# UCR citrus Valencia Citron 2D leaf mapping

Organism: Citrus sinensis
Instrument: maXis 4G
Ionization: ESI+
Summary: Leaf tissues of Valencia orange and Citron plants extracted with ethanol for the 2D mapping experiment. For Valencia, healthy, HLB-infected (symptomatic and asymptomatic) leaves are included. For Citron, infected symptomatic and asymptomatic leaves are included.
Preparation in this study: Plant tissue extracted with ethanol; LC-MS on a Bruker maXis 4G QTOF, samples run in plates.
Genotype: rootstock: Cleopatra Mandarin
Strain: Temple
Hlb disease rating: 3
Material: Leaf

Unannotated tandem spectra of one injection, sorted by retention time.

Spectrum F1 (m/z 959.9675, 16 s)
337.0359 104
365.1011 153
366.1077 90
434.4820 111
516.8005 114
863.9102 114
922.0251 187
957.9804 135
958.0123 121
959.9724 999

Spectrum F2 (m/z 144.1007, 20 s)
83.0205 222
84.9529 237
99.0011 68
102.9718 131
113.9635 90
118.9412 53
132.9819 128
134.9865 98
144.1000 999

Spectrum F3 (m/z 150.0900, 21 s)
98.9988 55
119.0457 40
132.0785 57
135.0648 88
140.9499 51
150.0889 999

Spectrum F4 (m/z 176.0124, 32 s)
92.9455 386
148.9738 454
150.1043 636
156.9628 795
158.0041 750
176.0125 999

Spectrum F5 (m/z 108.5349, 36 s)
87.0034 828
95.0322 419
96.0118 999
103.9920 333

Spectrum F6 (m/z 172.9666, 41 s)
84.9586 839
125.9772 328
132.0037 343
133.9781 252
142.9759 320
143.9964 747
150.0152 511
157.0836 252
161.0305 206
162.0063 999

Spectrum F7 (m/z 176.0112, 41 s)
115.0099 586
131.0529 521
133.9290 565
140.9550 434
141.0875 608
152.9939 500
158.0047 347
158.9626 999
163.9606 608

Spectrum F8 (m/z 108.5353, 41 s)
87.0038 250
94.9917 55
98.5111 999
105.5169 86

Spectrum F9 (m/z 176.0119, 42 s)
106.9914 574
116.9741 537
134.9366 426
135.1046 426
135.1166 574
140.9501 444
158.0075 999
163.9550 537
167.0220 592
176.0115 703

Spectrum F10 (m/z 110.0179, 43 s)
80.9388 128
83.9967 255
85.9829 269
87.0044 872
96.0080 999
99.0011 205
99.0134 234

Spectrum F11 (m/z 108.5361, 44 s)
87.0050 137
96.0053 37
98.5100 999

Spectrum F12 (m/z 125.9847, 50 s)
84.9590 999
85.9610 54
102.9696 253
115.9657 86
125.9839 102

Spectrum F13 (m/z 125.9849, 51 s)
84.9577 999
102.9695 424
112.9654 82
125.9849 82

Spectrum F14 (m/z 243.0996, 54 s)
153.9478 96
156.0848 92
168.9299 89
189.0530 164
190.9420 85
196.9169 128
204.9661 117
214.9132 92
229.0816 188
243.0985 999

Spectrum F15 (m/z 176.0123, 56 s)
106.9903 465
122.0181 488
124.9921 325
132.0017 465
141.9539 256
156.9591 441
158.0016 999

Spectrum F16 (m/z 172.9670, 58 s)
84.9588 345
124.0118 157
125.9867 305
132.0031 166
133.9791 134
143.9989 170
149.0882 112
150.0126 376
162.0048 999
172.9683 394

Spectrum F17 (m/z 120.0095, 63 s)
78.9827 90
96.9942 199
110.0185 105
120.0102 999

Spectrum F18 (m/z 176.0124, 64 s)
116.9291 333
125.0016 346
134.9395 373
138.9439 466
150.0120 306
157.9990 573
158.9617 306
159.1132 533
171.0061 360
176.0117 999

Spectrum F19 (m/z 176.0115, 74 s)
88.9427 376
125.0023 353
143.0229 435
143.9959 353
148.0077 270
150.0120 799
154.9458 294
158.0018 999
172.9546 294
176.0102 682

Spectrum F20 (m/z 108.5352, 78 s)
84.4762 44
87.0040 243
89.5095 183
96.0081 214
97.3957 34
97.5122 134
98.0111 62
98.5102 999

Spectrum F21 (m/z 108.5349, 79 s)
77.9981 328
87.0049 999
96.0059 672
97.0083 344
99.9472 328

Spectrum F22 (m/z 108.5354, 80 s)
89.5045 99
97.5144 102
98.4370 49
98.5100 999

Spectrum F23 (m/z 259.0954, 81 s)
134.1607 49
154.9522 47
198.9225 103
201.0566 79
208.9235 52
227.0570 93
229.0419 102
234.9535 121
252.9492 126
259.0934 999

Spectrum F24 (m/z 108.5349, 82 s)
86.0069 266
87.0034 255
87.0176 133
96.0102 999
96.8791 222
99.9441 322

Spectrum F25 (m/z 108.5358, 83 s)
86.0038 164
87.0041 999
91.9455 392
95.0105 392
96.0079 670

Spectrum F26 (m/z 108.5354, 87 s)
87.0017 999
90.9521 250
96.0076 400
103.9987 425
104.0162 450

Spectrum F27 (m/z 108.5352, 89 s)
87.0036 939
96.0083 999
105.0138 432
106.0145 910

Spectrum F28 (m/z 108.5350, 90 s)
87.0041 999
95.8707 220
96.0082 339
96.0592 237
98.0163 610
100.9394 220

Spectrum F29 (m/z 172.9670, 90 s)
84.9605 303
125.9840 308
130.0009 118
131.9304 156
142.9813 166
149.9098 104
150.0135 999
151.0394 156
159.9686 133
166.9559 133

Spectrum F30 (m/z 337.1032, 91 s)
242.8954 561
270.8830 508
278.8965 386
286.8864 403
288.9040 578
294.9123 631
296.9138 280
299.9067 508
308.9064 911
312.9282 999

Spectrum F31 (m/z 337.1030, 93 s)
99.9922 73
103.0290 64
139.1100 57
248.9086 59
290.8983 125
294.9148 156
312.9357 99
317.9388 66
331.2119 78
337.1021 999

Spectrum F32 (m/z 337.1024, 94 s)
148.0467 108
253.0983 121
258.8966 141
294.9227 168
296.9233 104
302.2404 104
313.9313 135
314.9289 148
319.9366 111
337.1021 999

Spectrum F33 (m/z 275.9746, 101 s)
117.9967 145
155.0876 214
209.9017 218
213.9221 111
216.9411 210
234.9502 999
236.9530 210
257.9662 314
259.9603 168
275.9719 188

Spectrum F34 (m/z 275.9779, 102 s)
101.0618 104
180.9439 137
198.9237 110
230.0044 134
234.9495 999
236.9473 168
251.9242 116
252.9612 354
253.0196 134
257.9625 550

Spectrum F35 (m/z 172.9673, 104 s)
115.0026 105
122.0109 120
131.0051 146
131.9283 112
132.0110 153
133.9749 165
142.9844 135
149.0302 191
150.0135 999
170.0450 127

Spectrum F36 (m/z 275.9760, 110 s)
197.9728 140
198.9588 284
199.9600 188
216.9382 140
229.0860 172
234.9490 999
252.9596 345
254.9294 124
257.9688 188
274.2833 115

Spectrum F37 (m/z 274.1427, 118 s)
131.0717 91
202.0824 324
229.0685 182
231.9283 97
234.9458 227
239.9439 91
252.9591 211
256.1363 318
261.9325 107
274.1404 999

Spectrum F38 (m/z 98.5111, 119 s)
79.0160 135
87.0007 86
89.4970 139
98.5109 999

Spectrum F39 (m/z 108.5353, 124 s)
77.9986 426
87.0035 987
90.9497 463
96.0109 999

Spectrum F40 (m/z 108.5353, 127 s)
87.0035 999
95.0332 175
96.0095 156
103.0394 246

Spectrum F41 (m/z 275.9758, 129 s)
137.1299 141
198.9323 118
198.9582 307
216.9679 166
234.9506 999
235.9514 155
248.9403 163
252.9593 674
257.9650 514
274.1302 155

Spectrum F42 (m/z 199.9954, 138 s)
117.9553 75
125.0032 180
134.9411 82
158.9679 318
175.9721 180
176.0129 311
176.9721 419
194.9886 318
197.1447 160
199.9960 999

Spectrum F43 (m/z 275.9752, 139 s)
152.9479 166
174.0826 100
196.9922 117
198.9507 100
230.0001 142
234.9519 999
241.0233 112
250.9360 137
252.9570 541
257.9618 500

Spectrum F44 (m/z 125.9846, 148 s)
80.0472 47
84.9587 999
120.9802 77

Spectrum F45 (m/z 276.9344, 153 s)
198.9243 238
211.9864 214
213.9237 189
234.9545 514
235.9537 230
236.9444 267
242.9205 152
252.9627 999
253.2223 136
257.9666 345

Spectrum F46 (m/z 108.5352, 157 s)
87.0036 999
90.9449 161
95.0081 174
96.0125 316

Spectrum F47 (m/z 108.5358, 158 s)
77.9973 130
96.0071 318
97.5091 125
98.5097 999

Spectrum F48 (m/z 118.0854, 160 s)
78.9855 43
96.9945 123
99.0049 78
118.0837 999

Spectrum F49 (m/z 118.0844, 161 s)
105.5336 53
118.0837 999

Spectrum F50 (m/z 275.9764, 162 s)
189.0360 129
201.0621 154
206.8982 142
216.9404 154
229.0837 158
234.9508 999
247.9515 142
252.9603 733
254.0158 200
257.9694 237

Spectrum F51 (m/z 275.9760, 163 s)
175.0384 116
198.9282 168
234.9503 999
248.0029 183
249.9097 157
250.9409 176
252.9569 453
254.9712 120
257.9668 468
260.9231 127

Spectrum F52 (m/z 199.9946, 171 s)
158.0003 159
158.9655 225
174.9732 248
175.9731 163
176.0115 434
176.9785 569
179.0718 135
181.9851 139
185.0446 217
199.9958 999

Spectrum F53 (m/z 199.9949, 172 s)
84.9597 170
155.0473 115
158.0012 291
158.9661 233
175.9715 115
176.0128 285
176.9776 561
193.9838 150
194.9926 279
199.9956 999

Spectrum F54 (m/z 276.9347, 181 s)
84.9572 96
211.9813 137
216.9263 80
216.9571 134
229.9980 175
230.0842 80
234.9517 999
235.9547 105
252.9636 175
257.9652 166

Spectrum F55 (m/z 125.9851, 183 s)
84.9582 999
92.1711 134
102.9689 162
113.5241 79

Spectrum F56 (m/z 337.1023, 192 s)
257.0467 75
281.8802 103
290.9818 83
294.8824 138
301.9095 75
309.0370 72
312.9291 342
317.9440 80
321.8993 89
337.0994 999

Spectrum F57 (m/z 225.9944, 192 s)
151.9346 130
171.9413 149
178.9622 112
180.0093 122
181.0266 117
183.9473 153
184.9656 999
202.9222 126
202.9784 198
211.0684 194

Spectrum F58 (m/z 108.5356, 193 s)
86.0108 302
96.0106 999
99.8909 109

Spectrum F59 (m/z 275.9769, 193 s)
198.9575 92
216.9372 152
229.9951 109
234.9497 999
235.9491 109
239.9370 135
252.9585 227
254.9428 143
257.9686 157
259.0980 99

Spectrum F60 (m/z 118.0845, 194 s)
115.5009 90
118.0850 999

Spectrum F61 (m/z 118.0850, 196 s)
117.0749 61
117.9342 86
118.0178 118
118.0850 999

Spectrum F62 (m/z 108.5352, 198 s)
86.9955 999
95.0086 491
96.0046 579
96.0760 350

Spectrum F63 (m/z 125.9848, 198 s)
84.9591 999
85.9637 75
94.0261 186
96.9856 88
102.9669 152
104.0154 88
120.9728 125

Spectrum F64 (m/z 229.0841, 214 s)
141.0710 84
158.0692 52
175.0394 171
186.9688 57
187.0355 88
201.9417 45
206.0661 48
213.0556 122
214.0592 134
229.0832 999

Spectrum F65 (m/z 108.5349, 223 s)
82.9970 945
87.0028 675
95.0287 783
96.0100 999
105.0151 486
106.9988 648

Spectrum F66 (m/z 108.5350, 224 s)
87.0057 999
96.0077 749
105.0394 416
106.0204 479
106.8790 333
107.0208 666

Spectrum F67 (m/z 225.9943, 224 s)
115.0382 111
119.9610 120
143.0907 150
176.9343 141
184.9686 999
185.0560 184
194.9434 111
206.0273 141
213.0533 201
225.9963 150

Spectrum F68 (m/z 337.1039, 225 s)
276.9039 84
279.9214 62
288.0806 45
294.9181 106
296.9075 84
308.8787 65
312.9332 200
321.8876 71
330.9397 71
337.1021 999

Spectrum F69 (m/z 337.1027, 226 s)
294.9166 367
308.9061 118
309.9123 142
311.9107 157
312.0635 157
312.9223 367
314.8903 132
321.8773 118
330.8880 152
337.0998 999

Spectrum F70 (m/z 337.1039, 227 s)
193.0805 90
237.8590 61
291.9005 67
294.9068 118
295.9119 51
301.9094 51
306.0599 59
308.9095 123
312.9326 177
337.1021 999

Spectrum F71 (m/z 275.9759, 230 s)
136.0045 100
140.9609 112
216.9607 147
229.9918 128
234.9482 999
242.9174 109
251.9408 125
252.9630 334
257.9710 162
258.9664 115

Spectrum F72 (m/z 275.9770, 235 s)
108.0566 114
162.9384 114
169.9336 179
180.9281 126
229.9948 349
234.9528 999
242.9350 183
248.9346 171
252.9597 516
258.9708 134

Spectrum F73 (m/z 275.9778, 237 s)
198.9289 144
206.9774 104
216.9516 162
229.0886 110
229.9932 104
234.9512 999
235.9421 113
248.0041 129
252.9644 215
257.9673 260

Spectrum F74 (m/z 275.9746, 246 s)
206.9769 248
216.9748 142
224.9798 106
228.9578 124
233.9103 204
234.9525 999
252.9617 561
253.9495 120
257.9646 241
259.0835 117

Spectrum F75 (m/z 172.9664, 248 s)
132.0013 116
148.0208 85
150.0121 999
164.0109 49
168.0258 143

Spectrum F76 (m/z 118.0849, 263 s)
102.9450 113
106.9908 66
118.0836 999

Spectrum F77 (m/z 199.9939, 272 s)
140.9578 342
157.9538 162
158.0008 557
174.9753 262
176.0123 790
176.0389 224
176.9733 219
178.9823 185
194.9916 357
199.9943 999

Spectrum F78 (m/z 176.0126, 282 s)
116.9352 314
129.0309 407
134.8862 370
140.9829 648
141.0926 388
142.9779 703
158.0030 407
165.0090 426
174.0492 481
176.0121 999

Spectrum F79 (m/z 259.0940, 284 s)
121.0263 53
189.0520 64
213.0542 67
217.0407 64
227.0726 62
229.0483 227
234.9467 200
235.9368 61
252.9526 211
259.0968 999

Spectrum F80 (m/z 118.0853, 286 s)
96.9829 140
118.0840 999

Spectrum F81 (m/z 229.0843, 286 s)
115.0430 55
168.9546 69
170.0744 58
173.0630 51
175.0397 198
181.9510 111
213.0560 67
213.9798 76
214.0600 102
229.0830 999

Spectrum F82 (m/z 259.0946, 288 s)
189.0534 129
205.0486 201
227.0677 64
229.0487 64
234.9379 143
248.9379 70
252.9255 79
252.9526 149
253.9439 59
259.0919 999

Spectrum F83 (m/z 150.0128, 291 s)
90.9348 160
105.0333 121
108.0526 95
111.0899 108
122.0171 173
127.0093 121
131.9236 82
135.0672 91
146.0305 182
150.0131 999

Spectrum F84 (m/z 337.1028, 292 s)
111.1253 93
259.8444 83
276.9038 101
294.9301 194
298.8680 127
298.9174 85
312.9055 104
312.9353 98
314.9475 78
337.1035 999

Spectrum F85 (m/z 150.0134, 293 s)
82.0129 84
88.0122 110
89.0574 121
122.0184 95
124.0845 91
126.9986 99
132.0031 296
134.0532 95
147.0063 80
150.0130 999

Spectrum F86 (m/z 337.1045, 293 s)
219.8756 97
283.9238 111
292.9018 137
294.9176 122
295.9225 97
297.8996 119
309.9081 140
309.9364 97
314.9206 140
337.1007 999

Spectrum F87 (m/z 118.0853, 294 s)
87.0022 67
101.9465 47
103.9941 65
118.0845 999

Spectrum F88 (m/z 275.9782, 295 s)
99.9867 301
117.9977 199
169.9299 176
229.9952 611
234.9515 999
248.9332 208
252.9635 444
253.0102 190
257.9660 389
275.9771 259

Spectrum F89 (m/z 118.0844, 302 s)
99.5090 99
110.0170 42
115.4974 88
118.0860 999

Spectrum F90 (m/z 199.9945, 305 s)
84.9604 82
157.9660 99
157.9999 209
175.9721 150
176.0128 168
176.9786 828
177.9813 79
181.0731 99
181.9899 103
199.9951 999

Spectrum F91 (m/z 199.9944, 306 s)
106.9932 283
128.9501 202
135.9678 129
150.0286 121
170.0315 121
175.9747 315
176.0084 158
176.9795 429
180.0652 170
199.9940 999

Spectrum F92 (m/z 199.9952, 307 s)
135.9432 115
158.0039 280
158.9680 318
174.9837 161
176.0136 311
176.9784 332
181.9908 220
193.9685 136
194.9898 196
199.9953 999

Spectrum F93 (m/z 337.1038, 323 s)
209.9673 82
268.9850 73
270.9196 70
290.9061 111
292.8813 82
294.9145 305
308.9004 135
314.9263 73
319.0248 82
337.1080 999

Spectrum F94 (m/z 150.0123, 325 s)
88.0146 107
99.0018 107
110.0052 136
121.9963 102
122.0240 131
124.0504 102
127.0101 238
132.0032 291
134.9901 150
150.0126 999

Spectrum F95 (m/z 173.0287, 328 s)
132.0020 114
133.9836 82
149.0177 105
149.9382 120
150.0113 999
151.0163 193
152.9856 101
156.9609 89
170.0015 120
173.0257 178

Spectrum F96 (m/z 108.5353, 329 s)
77.9989 202
86.0068 107
87.0050 230
95.0302 66
96.0086 999
96.1297 69
99.9426 120
101.9684 57
105.0159 183

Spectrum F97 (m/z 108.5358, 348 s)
87.0047 180
95.5304 76
96.0073 152
98.4894 46
98.5101 999
104.0098 62
105.4985 74

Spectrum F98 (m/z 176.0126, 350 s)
79.0220 701
84.9572 383
137.0128 340
151.9333 616
158.0069 404
159.0991 340
160.9909 531
164.0563 999
167.0203 425
176.0131 446

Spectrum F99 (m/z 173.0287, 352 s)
84.9550 144
88.0266 144
122.0169 197
131.9339 84
131.9905 88
144.9966 156
148.9517 128
150.0131 999
152.0288 104
152.0599 104

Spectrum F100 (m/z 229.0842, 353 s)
119.0473 100
131.0467 81
173.0615 62
175.0381 66
201.0880 60
208.0776 62
214.0606 64
218.0823 60
224.9604 60
229.0826 999

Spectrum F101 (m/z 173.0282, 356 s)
99.0026 89
120.0235 94
125.9847 196
131.9320 128
133.9770 145
149.9398 102
150.0138 999
157.0630 94
161.9886 115
169.9503 119

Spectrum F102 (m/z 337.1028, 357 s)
252.9009 92
267.9113 126
279.9388 129
310.9150 136
312.9191 119
313.9291 105
314.9260 109
320.8933 105
330.9117 129
337.1007 999

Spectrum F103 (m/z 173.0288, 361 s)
84.9575 71
88.9544 110
104.0088 74
122.0186 87
125.9834 81
131.9919 110
143.9962 103
150.0123 999
151.0172 232
166.0800 74

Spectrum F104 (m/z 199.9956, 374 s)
158.0007 307
161.9629 119
166.0331 139
176.0108 228
176.8657 173
176.9810 663
181.9860 143
185.0448 173
194.9906 534
199.9939 999

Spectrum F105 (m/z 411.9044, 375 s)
209.9408 175
267.9608 170
310.9099 184
352.8662 244
359.8674 152
368.8804 447
370.8854 373
388.8880 999
390.8809 244
410.3362 166

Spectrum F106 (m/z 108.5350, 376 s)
87.0042 999
95.0099 285
96.0036 162
105.0295 295

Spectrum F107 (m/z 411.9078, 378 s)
310.9132 200
327.3726 143
328.9241 143
352.8684 207
368.8879 170
370.8835 701
372.8721 181
388.8895 999
389.9948 155
406.8988 189

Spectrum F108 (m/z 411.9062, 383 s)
267.8564 120
290.8930 149
340.1712 168
352.8667 192
368.8826 307
369.8929 144
370.8757 403
371.8745 159
388.8891 999
391.9156 135

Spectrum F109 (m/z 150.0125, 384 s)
78.9970 160
89.9548 94
90.9544 61
109.0658 90
118.0217 139
122.9492 86
128.0226 102
131.9891 86
146.0287 74
150.0129 999

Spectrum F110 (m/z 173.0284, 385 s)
84.9611 144
122.0214 139
130.0379 109
131.9352 134
132.0065 239
142.9780 184
148.0480 159
148.9708 124
149.9297 109
150.0124 999

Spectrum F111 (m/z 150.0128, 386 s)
80.9504 73
124.0822 113
130.9924 83
131.9345 106
132.0041 133
138.0293 113
150.0131 999

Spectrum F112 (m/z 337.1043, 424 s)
182.9386 132
243.8675 151
292.9095 127
294.8938 127
296.2987 146
308.8929 160
318.9103 146
324.3947 179
334.8963 127
337.1001 999

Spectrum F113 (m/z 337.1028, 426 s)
242.8390 112
255.0123 121
278.2751 116
299.8964 172
307.8881 135
308.9040 307
312.9251 149
320.8743 121
335.2114 116
337.1035 999

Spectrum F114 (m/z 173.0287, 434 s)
102.0905 104
131.9302 107
132.0048 96
133.9301 96
150.0112 999
150.9784 185
151.0375 81
153.0792 170
161.0356 85
162.0025 67

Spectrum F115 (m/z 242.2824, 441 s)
85.1020 83
161.0595 106
179.9935 113
191.9410 79
200.1265 109
200.9151 94
209.0545 136
213.0869 75
230.9294 121
242.2811 999

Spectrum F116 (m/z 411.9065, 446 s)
310.9192 132
314.8492 132
316.8478 154
368.8780 132
369.9011 135
370.8803 416
388.8925 999
389.8946 217
402.4869 126
406.9003 274

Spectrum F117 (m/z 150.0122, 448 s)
122.0162 81
126.9979 125
128.0207 180
132.0028 220
135.0340 110
146.0263 110
150.0140 999

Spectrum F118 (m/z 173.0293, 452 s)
122.0179 72
125.9828 76
130.0022 114
132.0029 110
143.9945 93
145.0725 84
149.9375 101
150.0106 999
151.9329 101
163.0037 105
